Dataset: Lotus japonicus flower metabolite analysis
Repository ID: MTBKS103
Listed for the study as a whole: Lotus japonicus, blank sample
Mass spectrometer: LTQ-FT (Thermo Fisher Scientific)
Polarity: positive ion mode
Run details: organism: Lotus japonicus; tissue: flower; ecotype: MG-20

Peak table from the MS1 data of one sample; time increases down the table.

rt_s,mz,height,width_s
304,280.994,1.8e4,5
305,296.970,1.7e4,5
306,280.990,1.2e4,4
307,213.018,2.0e4,9
308,257.977,1.1e4,8
309,333.158,1.3e4,12
310,265.015,1.9e4,12
315,294.263,9.2e3,9
316,266.232,1.3e4,8
318,249.205,1.8e4,4
321,249.206,2.0e4,10
321,294.263,1.6e4,13
322,342.139,1.7e4,7
324,266.232,1.4e4,8
326,287.161,2.0e4,4
330,548.688,1.5e4,6
330,380.765,1.1e4,7
331,290.844,1.4e4,18
331,550.686,8.2e3,6
331,802.570,1.4e4,6
331,632.649,1.3e4,7
331,718.608,1.1e4,6
331,884.532,9.7e3,6
331,296.803,7.0e3,7
332,800.572,1.4e4,6
332,526.757,9.9e3,8
332,442.796,6.7e3,8
333,206.885,1.8e4,8
333,610.718,1.1e4,8
333,696.677,7.7e3,5
333,968.493,7.4e3,5
333,374.812,3.4e3,6
334,964.535,1.7e4,8
334,714.649,1.0e4,10
334,669.673,6.3e3,7
335,710.750,1.6e4,6
335,694.680,1.0e4,8
335,542.826,9.3e3,4
335,245.114,8.8e3,20
335,504.872,7.4e3,4
335,712.632,5.8e3,5
336,794.712,1.3e4,6
336,878.671,1.2e4,5
336,1132.459,9.5e3,7
336,964.632,8.7e3,4
336,626.788,7.8e3,5
336,458.762,7.4e3,14
336,862.603,7.2e3,8
336,712.748,6.5e3,5
336,287.164,3.3e3,8
337,292.845,1.5e4,10
337,1048.496,1.2e4,8
337,798.611,1.2e4,4
337,1046.498,1.1e4,8
337,669.902,1.1e4,9
337,962.633,1.0e4,6
337,882.571,9.8e3,8
337,374.803,8.6e3,13
337,546.727,7.5e3,13
338,376.807,2.0e4,15
338,206.885,1.6e4,10
339,501.979,1.0e4,6
340,1052.462,1.6e4,5
340,1054.464,1.3e4,5
340,542.743,4.1e3,10
341,770.589,1.3e4,4
342,802.580,1.9e4,5
342,768.591,1.8e4,5
342,548.697,1.7e4,6
342,596.701,1.4e4,6
342,646.674,1.3e4,5
342,680.662,1.2e4,5
342,634.657,1.2e4,5
342,516.707,1.1e4,4
342,258.857,6.4e3,5
343,970.502,1.8e4,6
343,886.540,1.8e4,8
343,429.240,5.3e3,12
344,374.812,4.3e3,8
345,206.886,1.7e4,8
351,583.176,1.5e4,7
351,489.079,1.1e4,8
351,475.177,8.8e3,8
351,223.420,4.2e3,7
353,266.232,8.5e3,8
353,381.259,7.2e3,8
354,249.206,1.2e4,8
354,491.172,1.1e4,5
354,399.138,8.2e3,5
354,294.263,7.4e3,5
355,379.111,7.2e3,6
355,265.119,3.8e3,6
356,489.156,1.6e4,5
357,294.263,1.2e4,6
357,503.172,8.4e3,8
357,395.058,5.9e3,8
358,338.254,1.0e4,6
359,223.422,5.9e3,8
361,293.142,3.5e3,5
362,367.139,1.2e4,4
362,368.263,6.6e3,5
362,705.186,4.9e3,7
363,300.128,1.6e4,5
363,476.161,5.9e3,8
364,219.026,5.0e3,7
364,300.125,4.0e3,4
366,394.111,6.2e3,6
366,1121.999,3.1e3,7
367,613.175,5.3e3,5
368,504.156,1.2e4,7
368,295.113,7.6e3,5
368,666.209,5.0e3,5
368,328.119,3.2e3,7
369,652.229,2.0e4,8
369,328.124,1.7e4,8
369,396.259,1.0e4,9
369,714.116,8.2e3,8
369,1179.414,4.7e3,4
370,504.182,4.7e3,4
370,343.123,3.3e3,6
372,357.139,5.4e3,8
372,258.107,1.4e4,8
372,219.026,1.0e4,5
372,212.112,6.4e3,8
373,395.095,8.1e3,12
374,417.160,1.5e4,7
375,219.026,1.7e4,5
375,374.165,1.6e4,8
375,434.179,1.4e4,7
375,266.232,1.1e4,12
376,342.139,1.8e4,9
376,249.205,1.7e4,11
376,487.165,6.4e3,5
377,864.319,1.3e4,9
378,684.256,1.9e4,9
378,776.302,7.9e3,7
378,212.112,7.7e3,13
379,716.282,1.0e4,17
380,685.240,1.4e4,6
380,328.124,6.0e3,7
382,702.246,2.0e4,7
382,723.175,5.7e3,7
383,249.205,1.8e4,15
383,707.221,1.5e4,9
383,378.160,7.2e3,16
384,294.263,1.0e4,7
384,950.319,8.8e3,5
385,266.232,1.2e4,10
386,223.417,4.4e3,7
387,767.231,1.3e4,7
387,629.132,1.2e4,9
388,1206.463,7.6e3,5
388,1189.436,1.5e4,8
388,609.207,8.9e3,7
388,1227.393,6.1e3,6
389,294.264,1.4e4,10
391,266.232,1.2e4,7
391,427.095,8.8e3,6
391,381.073,8.8e3,27
391,446.187,8.7e3,7
391,476.161,5.4e3,7
392,286.113,8.1e3,7
392,707.199,5.3e3,8
393,704.212,1.6e4,4
393,614.250,1.3e4,4
394,1215.442,1.8e4,7
394,343.123,1.2e4,9
394,685.221,4.1e3,4
395,388.181,1.8e4,16
395,864.318,1.4e4,13
396,325.109,5.5e3,8
397,684.256,1.7e4,8
397,1206.437,1.5e4,9
397,1027.354,9.9e3,8
397,1026.370,9.2e3,10
397,342.139,8.1e3,8
397,730.297,7.8e3,12
397,505.176,6.3e3,13
397,360.138,3.2e3,6
399,223.419,5.6e3,7
400,1485.042,1.2e4,7
400,506.347,1.0e4,11
400,620.240,8.5e3,12
401,231.132,1.6e4,9
401,1313.481,8.4e3,5
401,322.222,6.5e3,8
402,459.182,1.6e4,9
402,573.250,1.2e4,5
403,1257.479,6.9e3,7
403,223.421,4.6e3,8
404,364.264,5.3e3,7
404,1391.458,9.0e3,8
404,360.165,3.9e3,26
405,503.208,6.5e3,6
405,702.296,3.1e3,8
406,1049.337,2.0e4,9
406,1407.431,1.6e4,8
406,707.202,6.2e3,9
407,704.213,7.9e3,11
407,875.270,6.5e3,7
